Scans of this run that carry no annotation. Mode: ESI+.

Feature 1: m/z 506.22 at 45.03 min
| m/z | rel. int. |
|---|---|
| 451.1659 | 11 |
| 439.1660 | 17 |
| 438.1581 | 25 |
| 383.1027 | 59 |
| 382.0952 | 11 |
| 371.1022 | 100 |
| 370.0949 | 10 |
| 355.1075 | 37 |
| 327.1127 | 28 |
| 69.0707 | 26 |

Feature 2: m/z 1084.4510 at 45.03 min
| m/z | rel. int. |
|---|---|
| 503.1973 | 41 |
| 455.1601 | 17 |
| 454.1534 | 41 |
| 436.1428 | 36 |
| 399.0970 | 17 |
| 398.0903 | 39 |
| 387.0963 | 22 |
| 386.0899 | 100 |
| 385.0822 | 33 |
| 208.0760 | 30 |

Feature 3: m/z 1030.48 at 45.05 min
| m/z | rel. int. |
|---|---|
| 507.2283 | 34 |
| 451.1659 | 26 |
| 439.1653 | 49 |
| 438.1580 | 39 |
| 421.1549 | 15 |
| 386.0894 | 22 |
| 383.1024 | 80 |
| 372.1055 | 20 |
| 371.1021 | 100 |
| 355.1071 | 37 |

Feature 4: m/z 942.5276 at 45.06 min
| m/z | rel. int. |
|---|---|
| 455.1602 | 18 |
| 454.1534 | 51 |
| 437.1497 | 13 |
| 436.1427 | 42 |
| 399.0975 | 16 |
| 398.0905 | 41 |
| 387.0963 | 18 |
| 386.0899 | 100 |
| 385.0823 | 29 |
| 370.0948 | 9 |

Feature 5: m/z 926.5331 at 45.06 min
| m/z | rel. int. |
|---|---|
| 507.2284 | 58 |
| 451.1657 | 39 |
| 439.1655 | 62 |
| 438.1581 | 44 |
| 421.1552 | 15 |
| 395.1033 | 13 |
| 383.1024 | 97 |
| 371.1024 | 100 |
| 355.1074 | 36 |
| 69.0706 | 17 |

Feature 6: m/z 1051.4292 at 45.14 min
| m/z | rel. int. |
|---|---|
| 507.2281 | 26 |
| 503.1967 | 21 |
| 476.1354 | 31 |
| 451.1667 | 28 |
| 439.1655 | 36 |
| 438.1579 | 37 |
| 383.1028 | 62 |
| 371.1024 | 100 |
| 355.1074 | 32 |
| 208.0759 | 24 |

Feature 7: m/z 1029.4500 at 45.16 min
| m/z | rel. int. |
|---|---|
| 507.2284 | 29 |
| 451.1658 | 25 |
| 439.1657 | 41 |
| 438.1578 | 35 |
| 421.1551 | 14 |
| 386.0896 | 35 |
| 383.1025 | 80 |
| 371.1024 | 100 |
| 355.1074 | 33 |
| 327.1124 | 14 |

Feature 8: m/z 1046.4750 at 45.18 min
| m/z | rel. int. |
|---|---|
| 545.2070 | 20 |
| 523.2228 | 31 |
| 507.2282 | 52 |
| 454.1527 | 35 |
| 436.1423 | 31 |
| 398.0897 | 33 |
| 387.0946 | 22 |
| 386.0893 | 100 |
| 385.0817 | 27 |
| 371.1019 | 17 |

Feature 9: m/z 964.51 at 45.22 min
| m/z | rel. int. |
|---|---|
| 504.2008 | 11 |
| 503.1974 | 100 |
| 485.1871 | 19 |
| 459.1710 | 14 |
| 457.1923 | 10 |
| 448.1428 | 10 |
| 447.1339 | 10 |
| 234.0916 | 27 |
| 208.0759 | 62 |
| 182.0965 | 8 |

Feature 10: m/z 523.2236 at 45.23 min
| m/z | rel. int. |
|---|---|
| 454.1528 | 7 |
| 436.1426 | 15 |
| 399.0972 | 10 |
| 398.0901 | 17 |
| 387.0945 | 17 |
| 386.0897 | 100 |
| 385.0820 | 35 |
| 370.0948 | 16 |
| 357.0868 | 6 |
| 341.0919 | 9 |

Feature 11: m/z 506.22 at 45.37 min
| m/z | rel. int. |
|---|---|
| 451.1660 | 12 |
| 439.1660 | 18 |
| 438.1581 | 26 |
| 421.1552 | 10 |
| 383.1026 | 59 |
| 382.0949 | 12 |
| 371.1024 | 100 |
| 355.1075 | 37 |
| 327.1126 | 27 |
| 69.0707 | 28 |

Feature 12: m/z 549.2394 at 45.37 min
| m/z | rel. int. |
|---|---|
| 507.2281 | 18 |
| 451.1657 | 24 |
| 439.1653 | 40 |
| 438.1579 | 43 |
| 421.1549 | 18 |
| 383.1025 | 77 |
| 371.1024 | 100 |
| 355.1075 | 40 |
| 327.1124 | 15 |
| 69.0706 | 24 |

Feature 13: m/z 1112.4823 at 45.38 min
| m/z | rel. int. |
|---|---|
| 507.2283 | 100 |
| 505.2128 | 80 |
| 451.1664 | 61 |
| 449.1502 | 34 |
| 439.1657 | 87 |
| 438.1575 | 68 |
| 437.1502 | 66 |
| 383.1027 | 98 |
| 371.1022 | 82 |
| 208.0758 | 34 |

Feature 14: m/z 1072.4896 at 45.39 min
| m/z | rel. int. |
|---|---|
| 507.2282 | 93 |
| 465.1820 | 20 |
| 451.1659 | 62 |
| 439.1658 | 90 |
| 438.1580 | 53 |
| 421.1552 | 30 |
| 395.1031 | 20 |
| 383.1027 | 100 |
| 371.1024 | 93 |
| 355.1075 | 30 |

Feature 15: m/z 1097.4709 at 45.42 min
| m/z | rel. int. |
|---|---|
| 507.2284 | 64 |
| 465.1817 | 21 |
| 451.1660 | 49 |
| 439.1657 | 76 |
| 438.1582 | 59 |
| 421.1553 | 25 |
| 395.1031 | 20 |
| 383.1026 | 100 |
| 371.1023 | 100 |
| 355.1075 | 34 |

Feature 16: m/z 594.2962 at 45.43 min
| m/z | rel. int. |
|---|---|
| 507.2286 | 51 |
| 451.1663 | 37 |
| 439.1657 | 65 |
| 438.1588 | 43 |
| 433.1567 | 18 |
| 421.1554 | 21 |
| 383.1030 | 93 |
| 371.1027 | 100 |
| 355.1075 | 33 |
| 69.0707 | 18 |

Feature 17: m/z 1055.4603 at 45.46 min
| m/z | rel. int. |
|---|---|
| 507.2286 | 34 |
| 465.1817 | 11 |
| 451.1661 | 28 |
| 439.1657 | 43 |
| 438.1581 | 43 |
| 421.1553 | 17 |
| 383.1027 | 76 |
| 371.1023 | 100 |
| 355.1071 | 36 |
| 327.1121 | 15 |

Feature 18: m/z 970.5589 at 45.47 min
| m/z | rel. int. |
|---|---|
| 508.2319 | 25 |
| 507.2284 | 100 |
| 451.1658 | 60 |
| 440.1693 | 18 |
| 439.1656 | 88 |
| 438.1585 | 34 |
| 421.1552 | 20 |
| 383.1027 | 75 |
| 371.1025 | 67 |
| 355.1072 | 17 |

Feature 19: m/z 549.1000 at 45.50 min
| m/z | rel. int. |
|---|---|
| 507.2282 | 18 |
| 451.1660 | 20 |
| 439.1659 | 34 |
| 438.1582 | 44 |
| 421.1551 | 18 |
| 383.1027 | 75 |
| 371.1026 | 100 |
| 355.1075 | 39 |
| 327.1126 | 16 |
| 69.0707 | 21 |

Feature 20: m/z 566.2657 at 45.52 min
| m/z | rel. int. |
|---|---|
| 507.2285 | 34 |
| 465.1819 | 17 |
| 451.1661 | 34 |
| 439.1655 | 60 |
| 438.1582 | 48 |
| 421.1550 | 20 |
| 383.1026 | 86 |
| 371.1026 | 100 |
| 355.1074 | 38 |
| 69.0707 | 21 |

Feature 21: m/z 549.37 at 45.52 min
| m/z | rel. int. |
|---|---|
| 507.2285 | 16 |
| 451.1660 | 20 |
| 439.1651 | 36 |
| 438.1582 | 37 |
| 383.1027 | 73 |
| 372.1060 | 19 |
| 371.1025 | 100 |
| 355.1075 | 39 |
| 327.1128 | 16 |
| 69.0707 | 21 |

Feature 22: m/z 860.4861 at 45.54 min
| m/z | rel. int. |
|---|---|
| 507.2285 | 95 |
| 465.1826 | 21 |
| 451.1663 | 65 |
| 439.1661 | 100 |
| 438.1584 | 49 |
| 421.1549 | 26 |
| 395.1031 | 20 |
| 383.1028 | 91 |
| 371.1024 | 77 |
| 355.1075 | 23 |

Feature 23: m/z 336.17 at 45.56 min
| m/z | rel. int. |
|---|---|
| 336.1701 | 77 |
| 322.1501 | 7 |
| 321.1470 | 68 |
| 306.1238 | 27 |
| 281.1116 | 8 |
| 280.1081 | 100 |
| 268.1082 | 7 |
| 267.1002 | 5 |
| 266.0922 | 8 |
| 252.1133 | 15 |

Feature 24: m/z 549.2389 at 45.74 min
| m/z | rel. int. |
|---|---|
| 507.2282 | 15 |
| 451.1660 | 19 |
| 439.1653 | 34 |
| 438.1581 | 37 |
| 421.1549 | 17 |
| 383.1025 | 74 |
| 371.1024 | 100 |
| 355.1074 | 37 |
| 327.1125 | 15 |
| 69.0706 | 21 |

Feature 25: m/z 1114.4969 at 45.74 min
| m/z | rel. int. |
|---|---|
| 507.2285 | 100 |
| 465.1821 | 22 |
| 451.1662 | 67 |
| 439.1660 | 91 |
| 438.1584 | 49 |
| 421.1555 | 25 |
| 395.1034 | 21 |
| 383.1028 | 93 |
| 371.1026 | 80 |
| 355.1073 | 25 |

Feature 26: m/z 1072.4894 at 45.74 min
| m/z | rel. int. |
|---|---|
| 507.2285 | 91 |
| 465.1819 | 20 |
| 451.1660 | 60 |
| 439.1658 | 80 |
| 438.1583 | 54 |
| 421.1552 | 25 |
| 395.1034 | 20 |
| 383.1026 | 100 |
| 371.1025 | 94 |
| 355.1074 | 29 |

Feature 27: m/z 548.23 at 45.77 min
| m/z | rel. int. |
|---|---|
| 507.2280 | 18 |
| 451.1653 | 23 |
| 439.1654 | 34 |
| 438.1577 | 40 |
| 421.1548 | 15 |
| 383.1024 | 75 |
| 371.1021 | 100 |
| 355.1073 | 40 |
| 327.1125 | 15 |
| 69.0706 | 19 |

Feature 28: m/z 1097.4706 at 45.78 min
| m/z | rel. int. |
|---|---|
| 507.2281 | 62 |
| 465.1816 | 21 |
| 451.1659 | 49 |
| 439.1656 | 75 |
| 438.1581 | 53 |
| 421.1551 | 25 |
| 395.1030 | 19 |
| 383.1024 | 91 |
| 371.1022 | 100 |
| 355.1074 | 34 |

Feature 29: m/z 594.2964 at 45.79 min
| m/z | rel. int. |
|---|---|
| 507.2285 | 44 |
| 465.1817 | 18 |
| 451.1660 | 35 |
| 439.1656 | 66 |
| 438.1581 | 46 |
| 421.1549 | 22 |
| 383.1026 | 99 |
| 371.1026 | 100 |
| 355.1075 | 31 |
| 69.0707 | 20 |

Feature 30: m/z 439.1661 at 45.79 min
| m/z | rel. int. |
|---|---|
| 439.1661 | 17 |
| 397.1192 | 11 |
| 383.1027 | 29 |
| 372.1061 | 14 |
| 371.1025 | 100 |
| 370.0931 | 17 |
| 355.1073 | 24 |
| 343.1076 | 17 |
| 327.1127 | 27 |
| 69.0707 | 18 |

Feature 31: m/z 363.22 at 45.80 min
| m/z | rel. int. |
|---|---|
| 177.0218 | 16 |
| 105.0010 | 100 |
| 99.0446 | 4 |
| 97.0654 | 6 |
| 85.1018 | 16 |
| 73.0292 | 81 |
| 71.0863 | 23 |
| 69.0707 | 24 |
| 57.0708 | 23 |
| 55.0187 | 6 |

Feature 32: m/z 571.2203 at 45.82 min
| m/z | rel. int. |
|---|---|
| 529.2102 | 16 |
| 461.1450 | 33 |
| 460.1403 | 100 |
| 405.0853 | 9 |
| 392.0780 | 8 |
| 372.2362 | 9 |
| 344.2408 | 6 |
| 273.2047 | 12 |
| 272.2012 | 10 |
| 72.0816 | 13 |

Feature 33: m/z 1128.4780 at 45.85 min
| m/z | rel. int. |
|---|---|
| 521.2078 | 88 |
| 507.2283 | 88 |
| 463.1660 | 69 |
| 453.1450 | 100 |
| 452.1384 | 75 |
| 451.1664 | 55 |
| 439.1658 | 90 |
| 435.1351 | 89 |
| 383.1026 | 93 |
| 371.1022 | 95 |

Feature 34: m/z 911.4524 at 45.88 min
| m/z | rel. int. |
|---|---|
| 507.2289 | 64 |
| 465.1827 | 18 |
| 451.1657 | 45 |
| 439.1657 | 76 |
| 438.1584 | 53 |
| 433.1557 | 19 |
| 421.1560 | 21 |
| 383.1029 | 100 |
| 371.1027 | 94 |
| 355.1082 | 30 |

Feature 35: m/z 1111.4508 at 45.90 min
| m/z | rel. int. |
|---|---|
| 507.2286 | 61 |
| 465.1816 | 22 |
| 451.1661 | 51 |
| 439.1658 | 79 |
| 438.1583 | 50 |
| 421.1547 | 20 |
| 395.1032 | 20 |
| 383.1027 | 89 |
| 371.1025 | 100 |
| 355.1071 | 36 |

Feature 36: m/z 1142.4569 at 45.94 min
| m/z | rel. int. |
|---|---|
| 521.2075 | 100 |
| 503.1963 | 32 |
| 465.1464 | 36 |
| 463.1656 | 61 |
| 453.1448 | 86 |
| 452.1371 | 83 |
| 435.1349 | 87 |
| 434.1267 | 45 |
| 419.1401 | 30 |
| 407.1396 | 38 |

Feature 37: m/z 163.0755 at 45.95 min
| m/z | rel. int. |
|---|---|
| 163.0756 | 53 |
| 146.0240 | 2 |
| 145.0651 | 2 |
| 107.0708 | 6 |
| 106.0374 | 4 |
| 105.0341 | 100 |
| 89.0604 | 24 |
| 83.0863 | 5 |
| 57.0708 | 11 |
| 55.0552 | 4 |

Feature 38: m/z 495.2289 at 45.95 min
| m/z | rel. int. |
|---|---|
| 216.0659 | 2 |
| 213.1105 | 6 |
| 212.1073 | 96 |
| 185.1161 | 5 |
| 184.1124 | 100 |
| 171.1002 | 3 |
| 170.0967 | 52 |
| 105.0341 | 3 |
| 97.0653 | 2 |

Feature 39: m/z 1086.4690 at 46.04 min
| m/z | rel. int. |
|---|---|
| 521.2076 | 100 |
| 465.1470 | 35 |
| 463.1656 | 59 |
| 453.1448 | 92 |
| 452.1376 | 83 |
| 435.1355 | 77 |
| 434.1270 | 36 |
| 407.1396 | 37 |
| 383.1021 | 41 |
| 371.1024 | 50 |

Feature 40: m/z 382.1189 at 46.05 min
| m/z | rel. int. |
|---|---|
| 382.1187 | 28 |
| 364.1077 | 13 |
| 338.1283 | 4 |
| 250.0696 | 8 |
| 249.0661 | 82 |
| 134.0603 | 38 |
| 106.0657 | 2 |
| 106.0373 | 3 |
| 105.0340 | 100 |
| 95.0498 | 3 |

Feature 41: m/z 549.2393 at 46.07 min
| m/z | rel. int. |
|---|---|
| 507.2284 | 16 |
| 451.1656 | 19 |
| 439.1653 | 34 |
| 438.1582 | 37 |
| 421.1549 | 16 |
| 383.1026 | 67 |
| 371.1025 | 100 |
| 355.1074 | 37 |
| 327.1127 | 15 |
| 69.0707 | 20 |

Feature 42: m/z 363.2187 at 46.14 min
| m/z | rel. int. |
|---|---|
| 195.0324 | 3 |
| 177.0218 | 14 |
| 105.0010 | 100 |
| 85.1019 | 14 |
| 77.0063 | 3 |
| 73.0292 | 77 |
| 71.0863 | 22 |
| 57.0708 | 21 |
| 55.0188 | 4 |

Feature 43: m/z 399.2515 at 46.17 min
| m/z | rel. int. |
|---|---|
| 199.0732 | 100 |
| 143.0106 | 31 |
| 125.0000 | 11 |
| 105.0340 | 21 |
| 101.0966 | 27 |
| 98.9847 | 37 |
| 83.0862 | 32 |
| 59.0500 | 12 |
| 57.0708 | 63 |
| 55.0551 | 28 |

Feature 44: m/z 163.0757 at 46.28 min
| m/z | rel. int. |
|---|---|
| 163.0755 | 53 |
| 145.0650 | 3 |
| 107.0708 | 4 |
| 106.0373 | 5 |
| 105.0340 | 100 |
| 89.0603 | 25 |
| 83.0862 | 4 |
| 57.0708 | 11 |
| 55.0551 | 4 |

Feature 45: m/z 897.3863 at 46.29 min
| m/z | rel. int. |
|---|---|
| 449.1971 | 8 |
| 394.1376 | 6 |
| 393.1338 | 63 |
| 382.1365 | 8 |
| 381.1335 | 74 |
| 337.0706 | 25 |
| 326.0744 | 5 |
| 325.0706 | 100 |
| 163.0392 | 4 |
| 69.0707 | 9 |

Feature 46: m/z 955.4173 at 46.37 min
| m/z | rel. int. |
|---|---|
| 507.2285 | 25 |
| 451.1661 | 24 |
| 439.1658 | 45 |
| 438.1586 | 41 |
| 421.1552 | 13 |
| 383.1027 | 80 |
| 371.1025 | 100 |
| 355.1072 | 41 |
| 327.1125 | 17 |
| 69.0707 | 17 |

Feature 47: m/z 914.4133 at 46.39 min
| m/z | rel. int. |
|---|---|
| 449.1969 | 20 |
| 394.1373 | 8 |
| 393.1337 | 85 |
| 382.1370 | 8 |
| 381.1333 | 100 |
| 337.0705 | 23 |
| 326.0740 | 6 |
| 325.0706 | 88 |
| 210.0763 | 4 |
| 69.0707 | 7 |

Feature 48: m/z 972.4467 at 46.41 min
| m/z | rel. int. |
|---|---|
| 507.2287 | 49 |
| 451.1660 | 31 |
| 439.1662 | 56 |
| 438.1587 | 45 |
| 393.1341 | 41 |
| 383.1028 | 93 |
| 381.1334 | 50 |
| 371.1025 | 100 |
| 355.1071 | 35 |
| 325.0705 | 42 |

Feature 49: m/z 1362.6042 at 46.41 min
| m/z | rel. int. |
|---|---|
| 450.2002 | 11 |
| 449.1971 | 35 |
| 394.1372 | 28 |
| 393.1337 | 100 |
| 382.1366 | 24 |
| 381.1333 | 99 |
| 338.0740 | 5 |
| 337.0703 | 19 |
| 326.0739 | 15 |
| 325.0706 | 75 |

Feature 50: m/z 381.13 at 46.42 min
| m/z | rel. int. |
|---|---|
| 364.1079 | 13 |
| 338.1282 | 5 |
| 325.0704 | 19 |
| 313.0703 | 3 |
| 250.0696 | 3 |
| 249.0660 | 96 |
| 147.0442 | 7 |
| 134.0602 | 36 |
| 105.0339 | 100 |
| 95.0497 | 3 |

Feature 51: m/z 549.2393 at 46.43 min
| m/z | rel. int. |
|---|---|
| 507.2289 | 22 |
| 451.1662 | 23 |
| 449.1969 | 34 |
| 439.1653 | 41 |
| 438.1585 | 43 |
| 421.1549 | 18 |
| 383.1027 | 77 |
| 371.1026 | 100 |
| 355.1077 | 44 |
| 69.0707 | 21 |

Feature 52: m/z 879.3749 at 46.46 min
| m/z | rel. int. |
|---|---|
| 449.1976 | 7 |
| 431.1865 | 14 |
| 394.1374 | 6 |
| 393.1337 | 62 |
| 381.1333 | 77 |
| 375.1225 | 45 |
| 337.0701 | 20 |
| 326.0739 | 10 |
| 325.0703 | 100 |
| 69.0707 | 10 |

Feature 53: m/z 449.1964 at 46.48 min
| m/z | rel. int. |
|---|---|
| 393.1338 | 15 |
| 382.1369 | 3 |
| 381.1338 | 24 |
| 337.0706 | 17 |
| 326.0742 | 9 |
| 325.0708 | 100 |
| 189.0186 | 5 |
| 163.0392 | 6 |
| 147.0443 | 10 |
| 69.0707 | 15 |

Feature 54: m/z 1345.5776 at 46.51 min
| m/z | rel. int. |
|---|---|
| 449.1970 | 23 |
| 394.1370 | 15 |
| 393.1337 | 100 |
| 382.1367 | 15 |
| 381.1331 | 97 |
| 375.1222 | 5 |
| 337.0703 | 24 |
| 326.0741 | 8 |
| 325.0706 | 93 |
| 147.0444 | 5 |

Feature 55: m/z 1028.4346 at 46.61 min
| m/z | rel. int. |
|---|---|
| 521.2084 | 100 |
| 503.1965 | 31 |
| 465.1452 | 49 |
| 463.1664 | 62 |
| 453.1454 | 97 |
| 452.1378 | 88 |
| 445.1556 | 26 |
| 435.1345 | 83 |
| 434.1272 | 37 |
| 407.1391 | 35 |

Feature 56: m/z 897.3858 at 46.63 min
| m/z | rel. int. |
|---|---|
| 449.1967 | 7 |
| 394.1372 | 7 |
| 393.1336 | 59 |
| 382.1367 | 7 |
| 381.1333 | 75 |
| 337.0704 | 22 |
| 326.0740 | 8 |
| 325.0705 | 100 |
| 163.0391 | 4 |
| 69.0707 | 9 |

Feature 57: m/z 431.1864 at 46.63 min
| m/z | rel. int. |
|---|---|
| 431.1864 | 10 |
| 376.1262 | 11 |
| 375.1225 | 100 |
| 360.0993 | 8 |
| 347.1278 | 8 |
| 319.1330 | 6 |
| 291.1382 | 7 |
| 227.0705 | 5 |
| 199.0756 | 6 |
| 147.0443 | 13 |

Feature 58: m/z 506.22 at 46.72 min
| m/z | rel. int. |
|---|---|
| 439.1656 | 16 |
| 438.1575 | 26 |
| 437.1496 | 11 |
| 421.1550 | 10 |
| 383.1023 | 57 |
| 382.0942 | 13 |
| 371.1022 | 100 |
| 355.1072 | 35 |
| 327.1123 | 25 |
| 69.0706 | 31 |

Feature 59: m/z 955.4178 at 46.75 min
| m/z | rel. int. |
|---|---|
| 507.2277 | 21 |
| 465.1820 | 11 |
| 451.1664 | 21 |
| 439.1662 | 33 |
| 438.1573 | 44 |
| 383.1027 | 68 |
| 371.1022 | 100 |
| 355.1070 | 39 |
| 327.1133 | 14 |
| 69.0707 | 14 |

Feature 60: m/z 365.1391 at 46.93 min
| m/z | rel. int. |
|---|---|
| 365.1380 | 6 |
| 310.0793 | 10 |
| 309.0759 | 100 |
| 297.0763 | 3 |
| 253.0866 | 2 |
| 161.0236 | 6 |
| 147.0442 | 34 |
| 121.0651 | 5 |
| 88.0764 | 2 |
| 69.0707 | 4 |

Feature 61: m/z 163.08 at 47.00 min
| m/z | rel. int. |
|---|---|
| 146.0237 | 5 |
| 145.0650 | 4 |
| 107.0860 | 4 |
| 107.0708 | 10 |
| 106.0374 | 5 |
| 105.0340 | 100 |
| 89.0604 | 47 |
| 83.0863 | 9 |
| 57.0708 | 24 |
| 55.0552 | 9 |

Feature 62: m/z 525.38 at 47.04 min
| m/z | rel. int. |
|---|---|
| 271.0432 | 7 |
| 270.0398 | 7 |
| 212.1072 | 9 |
| 185.0769 | 10 |
| 184.1122 | 8 |
| 184.0735 | 100 |
| 105.1108 | 6 |
| 104.1075 | 67 |
| 86.0971 | 9 |
| 69.0707 | 5 |

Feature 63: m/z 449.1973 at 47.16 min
| m/z | rel. int. |
|---|---|
| 393.1335 | 13 |
| 381.1333 | 23 |
| 337.0703 | 17 |
| 326.0739 | 9 |
| 325.0705 | 100 |
| 189.0184 | 5 |
| 163.0391 | 7 |
| 147.0442 | 9 |
| 121.0652 | 3 |
| 69.0707 | 15 |

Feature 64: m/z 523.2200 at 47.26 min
| m/z | rel. int. |
|---|---|
| 506.3619 | 5 |
| 399.0982 | 7 |
| 386.0898 | 6 |
| 282.0399 | 10 |
| 270.0400 | 22 |
| 212.1072 | 5 |
| 184.0736 | 100 |
| 104.1075 | 68 |
| 86.0971 | 10 |
| 69.0707 | 7 |

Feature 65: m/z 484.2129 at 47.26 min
| m/z | rel. int. |
|---|---|
| 416.1497 | 7 |
| 360.0868 | 20 |
| 349.0899 | 14 |
| 348.0864 | 100 |
| 347.0786 | 8 |
| 332.0916 | 28 |
| 330.0759 | 7 |
| 320.0918 | 19 |
| 304.0971 | 20 |
| 69.0707 | 28 |

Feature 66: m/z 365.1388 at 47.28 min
| m/z | rel. int. |
|---|---|
| 365.1379 | 6 |
| 310.0791 | 11 |
| 309.0758 | 100 |
| 297.0759 | 4 |
| 161.0234 | 7 |
| 147.0442 | 36 |
| 121.0651 | 5 |
| 97.0653 | 2 |
| 69.0707 | 4 |

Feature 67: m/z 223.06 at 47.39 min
| m/z | rel. int. |
|---|---|
| 200.9724 | 2 |
| 177.0548 | 12 |
| 159.9693 | 5 |
| 155.9747 | 2 |
| 150.0268 | 5 |
| 149.0235 | 100 |
| 141.9588 | 20 |
| 140.9618 | 3 |
| 137.9642 | 3 |
| 113.9641 | 16 |

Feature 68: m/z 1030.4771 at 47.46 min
| m/z | rel. int. |
|---|---|
| 507.2286 | 16 |
| 451.1657 | 10 |
| 439.1658 | 34 |
| 438.1582 | 16 |
| 421.1553 | 10 |
| 383.1026 | 49 |
| 371.1022 | 100 |
| 355.1072 | 22 |
| 184.0735 | 18 |
| 104.1075 | 12 |

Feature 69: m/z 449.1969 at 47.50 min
| m/z | rel. int. |
|---|---|
| 393.1336 | 13 |
| 381.1336 | 28 |
| 337.0706 | 17 |
| 326.0740 | 9 |
| 325.0705 | 100 |
| 189.0186 | 4 |
| 163.0391 | 7 |
| 147.0443 | 10 |
| 97.0654 | 6 |
| 69.0707 | 17 |

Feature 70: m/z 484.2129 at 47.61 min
| m/z | rel. int. |
|---|---|
| 415.1415 | 7 |
| 360.0867 | 21 |
| 349.0896 | 12 |
| 348.0864 | 100 |
| 332.0916 | 30 |
| 320.0916 | 22 |
| 318.0766 | 8 |
| 304.0971 | 18 |
| 287.2007 | 13 |
| 69.0707 | 32 |

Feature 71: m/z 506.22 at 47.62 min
| m/z | rel. int. |
|---|---|
| 439.1661 | 11 |
| 438.1582 | 9 |
| 421.1554 | 5 |
| 383.1026 | 30 |
| 371.1018 | 100 |
| 370.0946 | 10 |
| 355.1075 | 24 |
| 343.1076 | 10 |
| 327.1125 | 19 |
| 69.0707 | 12 |

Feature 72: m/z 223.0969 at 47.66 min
| m/z | rel. int. |
|---|---|
| 177.0547 | 10 |
| 159.9692 | 4 |
| 150.0267 | 4 |
| 149.0234 | 100 |
| 141.9587 | 16 |
| 140.9618 | 2 |
| 137.9643 | 2 |
| 113.9640 | 14 |

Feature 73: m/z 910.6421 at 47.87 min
| m/z | rel. int. |
|---|---|
| 370.2825 | 9 |
| 369.2787 | 100 |
| 352.2719 | 8 |
| 351.2680 | 83 |
| 323.2733 | 35 |
| 313.2166 | 6 |
| 287.2007 | 6 |
| 175.1117 | 5 |
| 95.0861 | 5 |
| 81.0702 | 8 |

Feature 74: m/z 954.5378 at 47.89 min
| m/z | rel. int. |
|---|---|
| 491.2084 | 5 |
| 436.1484 | 9 |
| 435.1446 | 100 |
| 423.1445 | 34 |
| 391.1543 | 11 |
| 371.1022 | 8 |
| 367.0809 | 37 |
| 335.0912 | 6 |
| 323.0912 | 23 |
| 69.0706 | 9 |

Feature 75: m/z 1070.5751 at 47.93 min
| m/z | rel. int. |
|---|---|
| 607.2444 | 28 |
| 523.1871 | 30 |
| 509.1349 | 17 |
| 496.1638 | 25 |
| 467.1247 | 31 |
| 455.1244 | 19 |
| 433.1558 | 24 |
| 391.1077 | 17 |
| 370.2819 | 30 |
| 369.2785 | 100 |

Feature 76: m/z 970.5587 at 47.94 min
| m/z | rel. int. |
|---|---|
| 508.2313 | 9 |
| 507.2287 | 38 |
| 451.1665 | 24 |
| 439.1664 | 53 |
| 438.1584 | 26 |
| 421.1549 | 14 |
| 395.1037 | 10 |
| 383.1028 | 66 |
| 371.1027 | 100 |
| 355.1074 | 27 |

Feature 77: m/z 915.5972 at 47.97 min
| m/z | rel. int. |
|---|---|
| 470.2965 | 11 |
| 469.2940 | 85 |
| 451.2830 | 10 |
| 391.2615 | 100 |
| 370.2835 | 10 |
| 369.2797 | 11 |
| 353.2749 | 10 |
| 352.2722 | 12 |
| 351.2686 | 16 |
| 347.2709 | 29 |

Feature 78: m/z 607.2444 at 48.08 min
| m/z | rel. int. |
|---|---|
| 523.1868 | 76 |
| 496.1637 | 91 |
| 467.1247 | 92 |
| 455.1245 | 74 |
| 433.1555 | 77 |
| 423.0982 | 65 |
| 421.1549 | 73 |
| 420.1473 | 54 |
| 391.1079 | 100 |
| 379.1075 | 72 |

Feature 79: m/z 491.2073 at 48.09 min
| m/z | rel. int. |
|---|---|
| 435.1446 | 49 |
| 391.1542 | 14 |
| 376.1307 | 14 |
| 367.0810 | 66 |
| 335.0909 | 20 |
| 324.0949 | 13 |
| 323.0913 | 100 |
| 161.0598 | 22 |
| 147.0441 | 44 |
| 69.0706 | 57 |

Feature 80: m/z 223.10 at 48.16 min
| m/z | rel. int. |
|---|---|
| 177.0548 | 10 |
| 159.9693 | 3 |
| 150.0269 | 4 |
| 149.0235 | 100 |
| 141.9588 | 10 |
| 113.9641 | 9 |

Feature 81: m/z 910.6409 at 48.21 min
| m/z | rel. int. |
|---|---|
| 370.2821 | 11 |
| 369.2785 | 100 |
| 352.2712 | 9 |
| 351.2678 | 86 |
| 323.2731 | 34 |
| 313.2162 | 6 |
| 309.2213 | 5 |
| 287.2007 | 6 |
| 175.1120 | 5 |
| 81.0706 | 8 |

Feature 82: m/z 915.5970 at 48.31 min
| m/z | rel. int. |
|---|---|
| 470.2978 | 11 |
| 469.2935 | 94 |
| 451.2833 | 10 |
| 392.2647 | 9 |
| 391.2611 | 100 |
| 370.2817 | 9 |
| 369.2790 | 12 |
| 352.2712 | 9 |
| 351.2682 | 13 |
| 347.2708 | 30 |

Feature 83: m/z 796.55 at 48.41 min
| m/z | rel. int. |
|---|---|
| 369.2788 | 11 |
| 351.2678 | 22 |
| 323.2730 | 15 |
| 185.0769 | 2 |
| 184.0735 | 100 |
| 149.1326 | 2 |
| 147.1172 | 2 |
| 125.0000 | 2 |
| 86.0971 | 6 |
| 81.0705 | 4 |

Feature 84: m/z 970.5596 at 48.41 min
| m/z | rel. int. |
|---|---|
| 507.2282 | 43 |
| 451.1658 | 31 |
| 439.1654 | 62 |
| 438.1582 | 33 |
| 423.1708 | 11 |
| 421.1551 | 13 |
| 383.1024 | 77 |
| 372.1062 | 11 |
| 371.1023 | 100 |
| 355.1072 | 29 |

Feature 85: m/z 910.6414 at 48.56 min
| m/z | rel. int. |
|---|---|
| 370.2821 | 8 |
| 369.2789 | 100 |
| 352.2716 | 7 |
| 351.2681 | 86 |
| 323.2734 | 34 |
| 313.2165 | 6 |
| 309.2216 | 5 |
| 295.2064 | 5 |
| 287.2008 | 5 |
| 81.0706 | 8 |

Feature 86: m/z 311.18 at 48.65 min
| m/z | rel. int. |
|---|---|
| 233.1329 | 7 |
| 219.1171 | 7 |
| 207.1173 | 4 |
| 205.1015 | 15 |
| 193.1015 | 12 |
| 167.0858 | 6 |
| 143.0858 | 4 |
| 106.0737 | 5 |
| 105.0704 | 100 |
| 91.0549 | 28 |

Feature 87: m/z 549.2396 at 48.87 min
| m/z | rel. int. |
|---|---|
| 507.2281 | 6 |
| 439.1656 | 21 |
| 438.1583 | 11 |
| 383.1027 | 37 |
| 372.1062 | 15 |
| 371.1024 | 100 |
| 370.0948 | 9 |
| 355.1075 | 25 |
| 327.1123 | 9 |
| 69.0707 | 10 |

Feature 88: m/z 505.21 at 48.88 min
| m/z | rel. int. |
|---|---|
| 437.1501 | 11 |
| 436.1430 | 8 |
| 419.1396 | 11 |
| 393.1237 | 8 |
| 381.0873 | 5 |
| 234.0915 | 6 |
| 208.0760 | 11 |
| 176.1152 | 9 |
| 175.1120 | 100 |
| 69.0707 | 9 |

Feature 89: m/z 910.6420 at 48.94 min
| m/z | rel. int. |
|---|---|
| 647.4036 | 9 |
| 644.3541 | 9 |
| 369.2789 | 100 |
| 351.2682 | 76 |
| 323.2730 | 33 |
| 287.3599 | 8 |
| 249.7577 | 9 |
| 160.0760 | 25 |
| 128.8840 | 8 |
| 81.0704 | 9 |

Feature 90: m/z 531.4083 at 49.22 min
| m/z | rel. int. |
|---|---|
| 198.1279 | 5 |
| 105.0010 | 100 |
| 97.1019 | 7 |
| 97.0655 | 5 |
| 85.1019 | 8 |
| 77.0063 | 5 |
| 73.0292 | 16 |
| 71.0863 | 11 |
| 69.0707 | 8 |
| 57.0708 | 12 |

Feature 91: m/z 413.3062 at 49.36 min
| m/z | rel. int. |
|---|---|
| 353.2837 | 48 |
| 336.2766 | 18 |
| 335.2729 | 100 |
| 311.2733 | 16 |
| 279.2110 | 16 |
| 201.1638 | 15 |
| 147.1169 | 20 |
| 145.1013 | 15 |
| 95.0861 | 26 |
| 81.0706 | 22 |

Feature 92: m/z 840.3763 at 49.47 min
| m/z | rel. int. |
|---|---|
| 337.1736 | 11 |
| 336.1702 | 100 |
| 280.1081 | 12 |

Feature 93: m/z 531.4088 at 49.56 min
| m/z | rel. int. |
|---|---|
| 123.0807 | 4 |
| 105.0009 | 100 |
| 97.1017 | 6 |
| 97.0654 | 4 |
| 85.1019 | 8 |
| 77.0063 | 5 |
| 73.0292 | 18 |
| 71.0863 | 11 |
| 69.0706 | 5 |
| 57.0708 | 11 |

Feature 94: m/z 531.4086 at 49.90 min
| m/z | rel. int. |
|---|---|
| 199.1312 | 5 |
| 198.1279 | 40 |
| 105.0009 | 100 |
| 97.1017 | 5 |
| 85.1018 | 7 |
| 77.0062 | 6 |
| 73.0291 | 17 |
| 71.0863 | 11 |
| 69.0707 | 7 |
| 57.0707 | 13 |

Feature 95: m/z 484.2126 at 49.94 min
| m/z | rel. int. |
|---|---|
| 360.0866 | 4 |
| 349.0900 | 13 |
| 348.0864 | 100 |
| 330.0760 | 8 |
| 321.0949 | 3 |
| 320.0918 | 22 |
| 292.0965 | 3 |
| 231.0289 | 7 |
| 72.0816 | 3 |
| 69.0707 | 12 |

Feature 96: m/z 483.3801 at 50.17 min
| m/z | rel. int. |
|---|---|
| 352.2843 | 9 |
| 348.0863 | 100 |
| 330.0760 | 7 |
| 324.2894 | 9 |
| 320.0915 | 20 |
| 306.2790 | 9 |
| 132.1021 | 20 |
| 86.0971 | 23 |
| 72.0815 | 31 |
| 69.0707 | 12 |

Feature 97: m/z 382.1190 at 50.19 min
| m/z | rel. int. |
|---|---|
| 382.1185 | 29 |
| 364.1078 | 12 |
| 338.1283 | 5 |
| 250.0695 | 9 |
| 249.0659 | 84 |
| 134.0602 | 36 |
| 106.0655 | 3 |
| 106.0373 | 4 |
| 105.0339 | 100 |
| 95.0497 | 3 |

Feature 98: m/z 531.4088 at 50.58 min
| m/z | rel. int. |
|---|---|
| 105.0010 | 100 |
| 97.1017 | 5 |
| 97.0653 | 3 |
| 85.1019 | 8 |
| 83.0861 | 3 |
| 77.0062 | 6 |
| 73.0292 | 19 |
| 71.0863 | 9 |
| 69.0707 | 8 |
| 57.0708 | 14 |

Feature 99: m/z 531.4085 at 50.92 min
| m/z | rel. int. |
|---|---|
| 123.0808 | 5 |
| 105.0010 | 100 |
| 97.1017 | 5 |
| 85.1019 | 7 |
| 83.0862 | 3 |
| 77.0063 | 6 |
| 73.0292 | 17 |
| 71.0863 | 10 |
| 69.0707 | 6 |
| 57.0708 | 13 |

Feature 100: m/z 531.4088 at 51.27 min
| m/z | rel. int. |
|---|---|
| 105.0010 | 100 |
| 97.1018 | 5 |
| 97.0653 | 4 |
| 85.1019 | 7 |
| 83.0862 | 3 |
| 77.0063 | 5 |
| 73.0292 | 19 |
| 71.0863 | 9 |
| 69.0707 | 7 |
| 57.0708 | 14 |

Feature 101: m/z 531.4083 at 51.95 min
| m/z | rel. int. |
|---|---|
| 123.0807 | 3 |
| 105.0009 | 100 |
| 97.1016 | 3 |
| 85.1019 | 6 |
| 83.0862 | 4 |
| 77.0062 | 6 |
| 73.0292 | 16 |
| 71.0863 | 11 |
| 69.0706 | 6 |
| 57.0707 | 14 |

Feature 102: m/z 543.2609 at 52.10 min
| m/z | rel. int. |
|---|---|
| 307.1443 | 5 |
| 265.0608 | 8 |
| 251.0819 | 5 |
| 240.0852 | 9 |
| 239.0816 | 100 |
| 237.1236 | 12 |
| 188.1070 | 5 |
| 146.0237 | 8 |
| 120.0447 | 39 |
| 72.0814 | 5 |

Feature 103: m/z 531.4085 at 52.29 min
| m/z | rel. int. |
|---|---|
| 111.1174 | 3 |
| 105.0009 | 100 |
| 97.1016 | 5 |
| 85.1019 | 8 |
| 77.0063 | 6 |
| 73.0292 | 16 |
| 71.0863 | 10 |
| 69.0707 | 7 |
| 58.9958 | 3 |
| 57.0708 | 12 |

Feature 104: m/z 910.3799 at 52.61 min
| m/z | rel. int. |
|---|---|
| 448.1844 | 13 |
| 447.1809 | 100 |
| 392.1210 | 5 |
| 391.1178 | 42 |
| 379.1175 | 5 |
| 243.0653 | 2 |
| 217.0862 | 3 |
| 215.0703 | 2 |

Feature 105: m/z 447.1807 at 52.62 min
| m/z | rel. int. |
|---|---|
| 447.1810 | 69 |
| 392.1213 | 18 |
| 391.1179 | 100 |
| 379.1178 | 24 |
| 376.0941 | 10 |
| 243.0654 | 22 |
| 217.0861 | 35 |
| 215.0704 | 17 |
| 189.0912 | 10 |
| 69.0707 | 11 |

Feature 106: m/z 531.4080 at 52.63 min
| m/z | rel. int. |
|---|---|
| 123.0807 | 3 |
| 111.1172 | 3 |
| 105.0009 | 100 |
| 97.1017 | 6 |
| 85.1018 | 7 |
| 77.0063 | 6 |
| 73.0291 | 18 |
| 71.0863 | 12 |
| 69.0706 | 5 |
| 57.0707 | 13 |

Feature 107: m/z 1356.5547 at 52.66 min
| m/z | rel. int. |
|---|---|
| 448.1845 | 14 |
| 447.1810 | 100 |
| 392.1209 | 4 |
| 391.1178 | 33 |
| 379.1178 | 3 |
| 243.0655 | 2 |
| 217.0862 | 3 |

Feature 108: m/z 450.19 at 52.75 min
| m/z | rel. int. |
|---|---|
| 450.1902 | 26 |
| 394.1268 | 32 |
| 393.1243 | 100 |
| 392.1216 | 24 |
| 381.1242 | 23 |
| 245.0717 | 12 |
| 219.0919 | 16 |
| 218.0897 | 22 |
| 217.0861 | 15 |
| 69.0707 | 12 |

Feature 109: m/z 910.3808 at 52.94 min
| m/z | rel. int. |
|---|---|
| 448.1846 | 11 |
| 447.1809 | 100 |
| 392.1216 | 4 |
| 391.1178 | 43 |
| 379.1176 | 5 |
| 243.0651 | 3 |
| 217.0860 | 3 |

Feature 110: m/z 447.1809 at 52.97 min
| m/z | rel. int. |
|---|---|
| 447.1809 | 69 |
| 392.1212 | 14 |
| 391.1177 | 100 |
| 379.1176 | 23 |
| 376.0941 | 10 |
| 243.0653 | 23 |
| 217.0861 | 33 |
| 215.0703 | 17 |
| 189.0911 | 10 |
| 69.0706 | 11 |

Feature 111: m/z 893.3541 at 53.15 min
| m/z | rel. int. |
|---|---|
| 448.1845 | 10 |
| 447.1812 | 100 |
| 431.1489 | 4 |
| 392.1219 | 5 |
| 391.1180 | 62 |
| 379.1178 | 8 |
| 376.0951 | 2 |
| 243.0655 | 5 |
| 217.0863 | 9 |
| 215.0709 | 4 |

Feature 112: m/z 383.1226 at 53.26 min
| m/z | rel. int. |
|---|---|
| 383.1220 | 13 |
| 366.1244 | 4 |
| 365.1111 | 6 |
| 364.1078 | 8 |
| 250.0694 | 26 |
| 249.0660 | 77 |
| 135.0635 | 7 |
| 134.0602 | 36 |
| 106.0373 | 14 |
| 105.0340 | 100 |

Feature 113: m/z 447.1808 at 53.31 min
| m/z | rel. int. |
|---|---|
| 447.1808 | 72 |
| 392.1208 | 14 |
| 391.1176 | 100 |
| 379.1176 | 23 |
| 376.0941 | 10 |
| 243.0653 | 22 |
| 217.0860 | 36 |
| 215.0703 | 18 |
| 189.0910 | 10 |
| 69.0706 | 10 |

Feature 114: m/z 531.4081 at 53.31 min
| m/z | rel. int. |
|---|---|
| 106.0043 | 2 |
| 105.0010 | 100 |
| 97.1017 | 6 |
| 85.1018 | 7 |
| 83.0862 | 3 |
| 77.0063 | 4 |
| 73.0292 | 16 |
| 71.0863 | 11 |
| 69.0707 | 6 |
| 57.0708 | 12 |

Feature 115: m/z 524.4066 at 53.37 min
| m/z | rel. int. |
|---|---|
| 371.1029 | 4 |
| 320.2946 | 11 |
| 230.1500 | 21 |
| 213.1235 | 14 |
| 199.1274 | 6 |
| 198.1238 | 100 |
| 155.1179 | 5 |
| 97.0653 | 3 |
| 72.0815 | 3 |
| 69.0707 | 3 |

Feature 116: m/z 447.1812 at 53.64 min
| m/z | rel. int. |
|---|---|
| 447.1810 | 67 |
| 392.1212 | 16 |
| 391.1179 | 100 |
| 379.1176 | 21 |
| 376.0940 | 10 |
| 243.0654 | 18 |
| 217.0861 | 34 |
| 215.0704 | 18 |
| 189.0911 | 9 |
| 69.0707 | 11 |

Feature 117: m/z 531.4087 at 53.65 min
| m/z | rel. int. |
|---|---|
| 105.0010 | 100 |
| 97.1018 | 5 |
| 97.0654 | 3 |
| 85.1019 | 6 |
| 77.0064 | 5 |
| 73.0292 | 18 |
| 71.0863 | 11 |
| 69.0707 | 6 |
| 57.0708 | 14 |
| 55.0188 | 3 |

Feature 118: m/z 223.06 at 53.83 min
| m/z | rel. int. |
|---|---|
| 177.0547 | 11 |
| 150.0268 | 4 |
| 149.0235 | 100 |
| 141.9588 | 7 |
| 140.9618 | 2 |
| 137.9644 | 2 |
| 113.9641 | 6 |

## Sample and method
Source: Aspergillus terreus
Mass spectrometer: Q Exactive
Title: FAC-MS A terreus
MassIVE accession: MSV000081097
